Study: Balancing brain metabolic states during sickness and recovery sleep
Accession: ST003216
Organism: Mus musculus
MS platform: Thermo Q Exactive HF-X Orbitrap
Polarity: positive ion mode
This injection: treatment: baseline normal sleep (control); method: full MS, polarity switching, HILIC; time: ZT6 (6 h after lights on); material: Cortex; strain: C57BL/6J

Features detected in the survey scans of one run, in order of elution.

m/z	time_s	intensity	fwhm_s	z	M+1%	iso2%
176.9674	811	7.8e5	9	-	-	-
90.0946	811	7.5e5	11	-	-	-
212.0898	811	4.5e5	52	-	-	-
155.1270	812	4.2e6	11	-	-	-
122.0811	812	3.2e6	26	-	-	-
507.0544	812	7.7e5	10	-	-	-
194.0844	813	4.5e6	19	-	-	-
114.0662	813	2.8e6	28	-	-	-
124.0869	813	1.8e6	12	-	-	-
683.0180	813	3.3e5	11	-	-	-
213.0947	814	3.6e5	142	-	-	-
176.9913	815	7.4e5	4	-	-	-
193.9758	816	3.2e5	21	-	-	-
352.8806	816	3.0e5	19	-	-	-
135.1015	817	3.1e6	15	-	-	-
212.0698	817	3.7e5	20	-	-	-
176.9516	819	8.0e5	18	-	-	-
124.0869	821	1.9e6	30	-	-	-
592.8334	822	3.0e6	10	-	-	-
274.9589	822	1.1e6	10	-	-	-
944.7608	822	5.2e5	10	-	-	-
130.5895	822	3.2e5	12	-	-	-
433.8962	823	2.4e6	11	-	-	-
768.7970	823	1.2e6	10	-	-	-
609.8599	823	3.4e5	11	-	-	-
132.1018	824	2.8e6	17	-	-	-
176.9666	826	8.5e5	16	-	-	-
434.8915	826	4.1e5	11	-	-	-
135.1015	828	3.1e6	7	-	-	-
417.8649	828	1.1e6	10	-	-	-
593.8281	828	3.9e5	9	-	-	-
194.0844	829	4.5e6	18	-	-	-
132.1019	829	2.6e6	31	-	-	-
513.8626	830	3.1e6	10	-	-	-
354.9252	830	1.3e6	10	-	-	-
689.8261	830	9.5e5	10	-	-	-
848.7635	830	8.5e5	10	-	-	-
119.0855	830	3.7e5	135	-	-	-
496.8359	831	4.0e5	9	-	-	-
672.7998	832	6.1e5	10	-	-	-
135.1015	833	3.0e6	3	-	-	-
98.9841	833	1.7e6	15	-	-	-
177.1021	833	4.1e5	29	-	-	-
352.9883	833	3.0e5	28	-	-	-
160.0756	834	1.3e6	28	-	-	-
176.9675	834	9.2e5	29	-	-	-
130.0498	835	3.0e6	29	-	-	-
158.0924	835	2.7e5	12	-	-	-
212.0985	837	9.3e5	6	-	-	-
194.0008	837	8.3e5	6	-	-	-
176.1161	837	5.5e5	11	-	-	-
184.1303	837	4.9e5	11	-	-	-
194.0042	837	3.4e5	7	-	-	-
184.1238	838	9.7e5	13	-	-	-
135.1015	839	3.2e6	25	-	-	-
194.0029	839	3.6e5	45	-	-	-
128.1069	842	1.9e6	48	-	-	-
176.9524	842	9.4e5	19	-	-	-
176.9885	842	4.5e5	10	-	-	-
212.1009	842	4.3e5	34	-	-	-
352.9472	842	4.3e5	33	-	-	-
352.8816	842	3.4e5	19	-	-	-
352.9230	843	5.6e5	67	-	-	-
212.0893	843	4.7e5	20	-	-	-
212.0703	843	4.2e5	19	-	-	-
193.9927	843	3.7e5	46	-	-	-
176.9667	844	9.0e5	40	-	-	-
122.0811	846	2.9e6	16	-	-	-
194.0844	848	4.4e6	16	-	-	-
114.0662	848	2.8e6	44	-	-	-
352.9877	851	3.1e5	13	-	-	-
212.0897	852	4.3e5	18	-	-	-
104.0705	856	5.7e6	13	-	-	-
98.9841	856	1.5e6	6	-	-	-
251.0465	856	3.5e5	273	-	-	-
176.9521	857	8.5e5	12	-	-	-
212.0700	857	3.6e5	12	-	-	-
176.9880	857	3.6e5	7	-	-	-
193.9759	857	3.2e5	12	-	-	-
352.9223	858	5.3e5	36	-	-	-
193.9930	858	3.4e5	45	-	-	-
352.8812	859	3.0e5	12	-	-	-
176.9902	862	8.9e5	29	-	-	-
176.9757	864	8.9e5	43	-	-	-
352.9476	864	4.8e5	39	-	-	-
212.0893	864	4.7e5	24	-	-	-
193.9928	864	3.7e5	37	-	-	-
352.9870	864	3.4e5	9	-	-	-
130.0498	865	2.8e6	18	-	-	-
176.9669	865	9.2e5	31	-	-	-
904.7699	865	8.7e5	108	-	-	-
122.0811	867	3.1e6	33	-	-	-
132.1018	867	2.6e6	10	-	-	-
176.9527	868	8.2e5	9	-	-	-
212.0700	868	4.0e5	10	-	-	-
193.9760	868	3.2e5	11	-	-	-
352.8813	868	3.1e5	11	-	-	-
176.9665	869	7.7e5	16	-	-	-
98.9841	870	1.6e6	19	-	-	-
114.0662	871	2.8e6	13	-	-	-
104.0705	873	5.2e6	13	-	-	-
135.1015	873	3.2e6	24	-	-	-
124.0869	873	1.6e6	7	-	-	-
212.1194	873	3.7e5	8	-	-	-
352.9872	873	2.9e5	8	-	-	-
194.0192	874	3.0e5	8	-	-	-
104.0705	877	5.1e6	13	-	-	-
132.1018	877	2.8e6	12	1	8	-
136.0618	879	1.7e6	20	-	-	-
98.9841	880	1.5e6	6	-	-	-
176.9512	880	6.3e5	8	-	-	-
132.1018	883	2.4e6	16	-	-	-
122.0811	884	2.8e6	15	-	-	-
98.9841	888	1.5e6	18	-	-	-
135.1015	889	3.0e6	11	-	-	-
130.0498	890	3.2e6	30	-	-	-
176.9671	890	8.3e5	22	-	-	-
104.0705	892	4.9e6	15	-	-	-
352.9870	892	3.2e5	15	-	-	-
114.0662	893	3.1e6	25	-	-	-
536.8842	893	6.4e5	249	-	-	-
195.1015	894	2.7e5	88	-	-	-
176.9517	895	8.1e5	7	-	-	-
352.9231	895	5.2e5	51	-	-	-
352.9229	895	5.2e5	63	-	-	-
212.0899	895	4.5e5	35	-	-	-
212.0701	895	3.8e5	9	-	-	-
193.9934	895	3.5e5	6	-	-	-
352.8807	895	3.2e5	17	-	-	-
193.9758	895	3.0e5	17	-	-	-
122.0811	898	2.9e6	6	-	-	-
124.0869	899	1.6e6	4	-	-	-
176.9528	899	7.8e5	8	-	-	-
176.9902	899	7.7e5	17	-	-	-
124.0968	901	2.4e6	140	-	-	-
152.1281	901	1.6e6	16	-	-	-
176.9668	902	8.2e5	19	-	-	-
135.1015	903	3.2e6	15	-	-	-
122.0811	903	3.0e6	9	-	-	-
352.8810	903	2.9e5	9	-	-	-
193.9758	903	2.7e5	16	-	-	-
171.1127	905	2.8e6	96	-	-	-
176.9758	908	1.0e6	44	-	-	-
176.9909	908	6.7e5	4	-	-	-
212.1009	908	5.5e5	87	-	-	-
352.9906	908	2.7e5	8	-	-	-
176.9520	910	6.9e5	8	-	-	-
212.0708	910	3.4e5	21	-	-	-
352.8826	910	2.7e5	7	-	-	-
124.0869	911	1.6e6	106	-	-	-
217.9977	914	5.7e6	38	-	-	-
199.9871	915	1.8e6	34	-	-	-
176.9523	916	7.2e5	4	-	-	-
86.0600	917	1.4e6	148	-	-	-
394.8909	917	8.3e5	207	-	-	-
104.0705	919	5.7e6	18	-	-	-
122.0811	919	3.4e6	11	-	-	-
135.1015	919	3.3e6	13	-	-	-
130.0499	919	2.8e6	36	-	-	-
136.0215	921	1.6e6	463	-	-	-
212.0901	921	4.2e5	9	-	-	-
193.9934	921	2.9e5	7	-	-	-
132.1019	924	2.7e6	6	-	-	-
176.9525	924	6.8e5	7	-	-	-
193.9758	924	2.7e5	15	-	-	-
217.9977	925	4.6e6	6	-	-	-
135.1015	925	3.3e6	7	-	-	-
254.9482	925	4.5e5	215	-	-	-
176.9673	928	7.5e5	6	-	-	-
176.9907	928	7.2e5	13	-	-	-
193.9935	928	3.0e5	8	-	-	-
253.9643	928	2.7e5	106	-	-	-
390.8905	928	2.7e5	46	-	-	-
217.9977	929	5.3e6	6	-	-	-
104.0705	929	5.0e6	11	-	-	-
171.1128	929	2.8e6	17	-	-	-
552.8443	929	2.2e6	222	-	-	-
176.9671	929	9.2e5	11	-	-	-
352.9246	930	5.6e5	37	-	-	-
411.9174	931	4.0e5	120	-	-	-
194.0845	932	4.6e6	41	-	-	-
122.0811	932	3.1e6	16	-	-	-
91.0542	932	1.1e6	507	-	-	-
176.9665	932	7.5e5	4	-	-	-
217.9976	934	5.5e6	7	-	-	-
114.0662	935	3.0e6	22	-	-	-
176.9773	935	3.5e5	12	-	-	-
352.8828	937	2.7e5	12	-	-	-
104.0705	938	5.2e6	7	-	-	-
214.9270	938	5.0e5	114	-	-	-
352.9476	938	3.9e5	13	-	-	-
236.9377	938	3.3e5	119	-	-	-
132.1018	940	2.4e6	8	-	-	-
176.9896	940	6.6e5	6	-	-	-
212.0893	940	4.6e5	27	-	-	-
193.9927	940	3.4e5	45	-	-	-
98.9841	941	1.4e6	12	-	-	-
104.0705	942	5.2e6	17	-	-	-
130.0499	942	2.9e6	64	-	-	-
136.0618	942	1.9e6	56	-	-	-
86.0600	942	1.2e6	54	1	8	-
176.9672	942	6.6e5	17	-	-	-
176.9530	942	5.2e5	24	-	-	-
726.8452	944	1.6e6	10	1	6	5
902.8093	944	5.7e5	11	-	-	-
574.8261	944	4.1e5	12	-	-	-
750.7889	944	2.7e5	10	-	-	-
550.8805	946	4.4e6	10	1	4	3
176.9758	946	7.3e5	24	-	-	-
924.7908	946	6.0e5	6	-	-	-
212.1010	946	4.5e5	20	-	-	-
416.8727	946	3.2e5	9	-	-	-
396.8867	946	2.8e5	10	-	-	-
748.8268	947	1.2e6	7	-	-	-
212.1210	947	2.9e5	9	-	-	-
572.8624	948	3.6e6	8	1	3	-
242.9168	948	2.8e6	3	-	-	-
770.8085	948	1.1e6	6	-	-	-
946.7723	948	4.1e5	7	-	-	-
122.0811	949	3.0e6	37	-	-	-
594.8444	949	2.5e6	7	-	-	-
792.7908	949	9.1e5	6	-	-	-
202.9245	949	3.9e5	20	-	-	-
968.7540	949	2.8e5	6	-	-	-
418.8806	950	4.9e6	7	-	-	-
132.1019	950	2.4e6	44	-	-	-
616.8263	950	1.9e6	7	-	-	-
136.0618	950	1.8e6	5	1	7	-
814.7721	950	6.8e5	7	-	-	-
836.7542	950	6.6e5	6	-	-	-
176.9675	950	3.7e5	7	-	-	-
440.8625	951	4.0e6	8	-	-	-
462.8445	951	3.6e6	7	-	-	-
638.8085	951	1.8e6	6	-	-	-
660.7904	951	1.6e6	7	-	-	-
682.7723	951	1.3e6	7	-	-	-
880.7179	951	5.6e5	5	-	-	-
858.7359	951	5.4e5	5	-	-	-
902.7003	951	5.2e5	5	-	-	-
484.8265	952	1.4e6	9	-	-	-
546.8269	952	1.0e6	9	-	-	-
704.7541	952	4.9e5	7	-	-	-
766.7545	952	4.9e5	7	-	-	-
630.8092	952	4.0e5	11	-	-	-
348.8811	953	7.0e5	16	-	-	-
506.8085	953	6.8e5	9	-	-	-
410.8813	953	6.7e5	18	-	-	-
590.7908	953	5.6e5	10	-	-	-
568.8088	953	4.5e5	10	-	-	-
282.9093	953	3.3e5	17	-	-	-
736.7734	953	2.9e5	8	-	-	-
286.8807	955	4.3e6	16	-	-	-
370.8629	955	7.3e5	15	-	-	-
696.7552	955	4.5e5	8	-	-	-
432.8631	955	3.7e5	16	-	-	-
612.7727	955	3.4e5	11	-	-	-
652.7910	955	2.9e5	8	-	-	-
758.7549	955	2.8e5	14	-	-	-
326.8731	956	2.7e6	15	-	-	-
494.8636	956	6.0e5	16	-	-	-
578.8459	956	5.4e5	15	-	-	-
644.7918	956	4.5e5	12	-	-	-
600.8277	956	3.4e5	14	-	-	-
392.8448	957	2.1e6	15	-	-	-
688.7555	957	4.9e5	10	-	-	-
498.8088	957	4.9e5	15	-	-	-
684.8101	957	4.8e5	12	-	-	-
454.8450	957	4.6e5	14	-	-	-
706.7920	957	4.3e5	10	-	-	-
516.8199	957	4.1e5	11	-	-	-
516.8455	957	4.0e5	15	-	-	-
622.8097	957	3.7e5	12	-	-	-
476.8273	957	3.6e5	14	-	-	-
472.8278	957	3.4e5	10	-	-	-
768.7922	957	3.2e5	11	-	-	-
700.8196	957	3.0e5	9	-	-	-
662.8285	957	2.7e5	14	-	-	-
432.8374	958	1.3e6	14	-	-	-
552.8102	958	1.2e6	10	1	8	-
318.8999	958	1.2e6	12	-	-	-
560.8095	958	6.5e5	12	-	-	-
424.8640	958	6.4e5	11	-	-	-
538.8275	958	6.4e5	12	-	-	-
666.7737	958	5.3e5	12	-	-	-
402.8820	958	5.1e5	12	-	-	-
582.7913	958	4.9e5	12	-	-	-
604.7730	958	4.2e5	11	-	-	-
548.8648	958	4.1e5	10	-	-	-
486.8643	958	3.9e5	11	-	-	-
654.8286	958	3.4e5	9	-	-	-
790.7744	958	2.9e5	11	-	-	-
610.8651	958	2.7e5	10	-	-	-
212.0328	958	2.6e5	10	-	-	-
380.8742	959	3.1e6	11	-	-	-
446.8459	959	2.6e6	10	-	-	-
234.0770	959	2.4e6	20	1	7	-
486.8384	959	1.5e6	10	-	-	-
296.9179	959	1.2e6	12	-	-	-
261.9615	959	8.6e5	20	-	-	-
208.9385	959	8.5e5	12	-	-	-
592.8027	959	5.6e5	10	-	-	-
128.9505	959	5.2e5	3	-	-	-
658.7743	959	4.5e5	10	-	-	-
538.8017	959	4.4e5	12	-	-	-
128.9648	959	4.2e5	8	-	-	-
636.7924	959	3.2e5	10	-	-	-
614.8101	959	3.1e5	9	-	-	-
128.9571	959	2.9e5	7	-	-	-
340.8817	960	4.4e6	12	1	3	-
105.0423	960	1.4e6	11	-	-	-
274.9359	960	1.2e6	11	-	-	-
106.9715	960	8.8e5	11	-	-	-
380.9000	960	7.2e5	12	-	-	-
358.9181	960	6.9e5	12	-	-	-
129.9568	960	5.1e5	11	-	-	-
212.9357	960	5.0e5	12	-	-	-
252.9281	960	4.5e5	11	-	-	-
570.8464	960	3.4e5	10	-	-	-
530.8282	960	3.4e5	9	-	-	-
130.9578	960	3.1e5	12	-	-	-
464.8825	960	2.8e5	12	-	-	-
526.8828	961	6.8e5	12	-	-	-
128.9562	961	4.6e5	10	-	-	-
128.9414	961	4.5e5	14	-	-	-
632.8469	961	4.3e5	10	-	-	-
508.8463	961	3.0e5	10	-	-	-
716.8290	961	2.7e5	10	-	-	-
78.9556	964	1.4e6	5	-	-	-
568.7837	965	3.7e5	6	-	-	-
502.8125	965	3.3e5	7	-	-	-
250.8915	966	2.3e6	7	-	-	-
290.8839	966	1.7e6	7	-	-	-
356.8555	966	1.0e6	6	-	-	-
84.9112	966	7.2e5	12	-	-	-
396.8480	966	6.9e5	7	-	-	-
462.8197	966	6.6e5	6	-	-	-
408.8185	966	5.7e5	7	-	-	-
448.8113	966	3.9e5	6	-	-	-
334.8735	966	3.2e5	7	-	-	-
184.9199	967	2.7e6	8	-	-	-
280.8726	967	1.6e6	7	-	-	-
302.8546	967	1.1e6	6	-	-	-
342.8470	967	7.9e5	7	-	-	-
372.8295	967	6.4e5	6	-	-	-
412.8219	967	5.2e5	5	-	-	-
478.7936	967	4.3e5	5	-	-	-
478.8183	967	4.3e5	7	-	-	-
464.7852	967	3.2e5	5	-	-	-
426.8553	967	3.1e5	6	-	-	-
500.8001	967	2.7e5	5	-	-	-
258.8907	968	2.2e6	7	-	-	-
306.8578	968	9.3e5	6	-	-	-
358.8209	968	5.4e5	6	-	-	-
456.8364	968	4.5e5	6	-	-	-
434.8545	968	3.9e5	7	-	-	-
424.7925	968	3.8e5	6	-	-	-
428.7960	968	3.0e5	5	-	-	-
494.7920	968	3.0e5	5	-	-	-
78.9556	969	4.4e6	10	-	-	-
236.9089	969	3.8e6	8	-	-	-
200.8938	969	2.0e6	6	-	-	-
266.8654	969	1.5e6	6	-	-	-
296.8465	969	1.4e6	5	-	-	-
318.8285	969	7.9e5	6	-	-	-
322.8316	969	7.4e5	6	-	-	-
388.8033	969	4.9e5	6	-	-	-
374.7948	969	4.8e5	5	-	-	-
444.7697	969	3.9e5	3	-	-	-
472.8103	969	3.7e5	6	-	-	-
412.8725	969	3.2e5	7	-	-	-
80.9538	969	3.1e5	12	-	-	-
440.7665	969	3.0e5	5	-	-	-
456.7405	969	2.8e5	5	-	-	-
496.7332	969	2.7e5	5	-	-	-
252.8828	970	4.2e6	5	-	-	-
274.8646	970	2.2e6	8	-	-	-
162.8994	970	1.7e6	9	-	-	-
282.8393	970	1.7e6	7	-	-	-
334.8022	970	7.5e5	6	-	-	-
404.7774	970	4.6e5	5	-	-	-
122.9454	970	4.2e5	9	-	-	-
390.7687	970	3.7e5	6	-	-	-
450.8284	970	3.4e5	7	-	-	-
488.7840	970	2.8e5	7	-	-	-
284.8374	970	2.8e5	6	-	-	-
458.8031	970	2.6e5	5	-	-	-
216.8677	972	1.8e6	9	-	-	-
312.8204	972	1.2e6	7	-	-	-
338.8057	972	5.8e5	7	-	-	-
420.7512	972	5.1e5	6	-	-	-
322.8577	972	4.4e5	8	-	-	-
276.8628	972	2.9e5	8	-	-	-
298.8132	973	2.1e6	9	-	-	-
350.7763	973	5.9e5	9	-	-	-
406.7427	973	3.7e5	7	-	-	-
354.7795	974	7.7e5	10	-	-	-
176.8783	974	6.2e5	8	-	-	-
436.7251	974	5.3e5	11	-	-	-
146.1651	974	5.1e5	38	-	-	-
300.8113	974	4.8e5	10	-	-	-
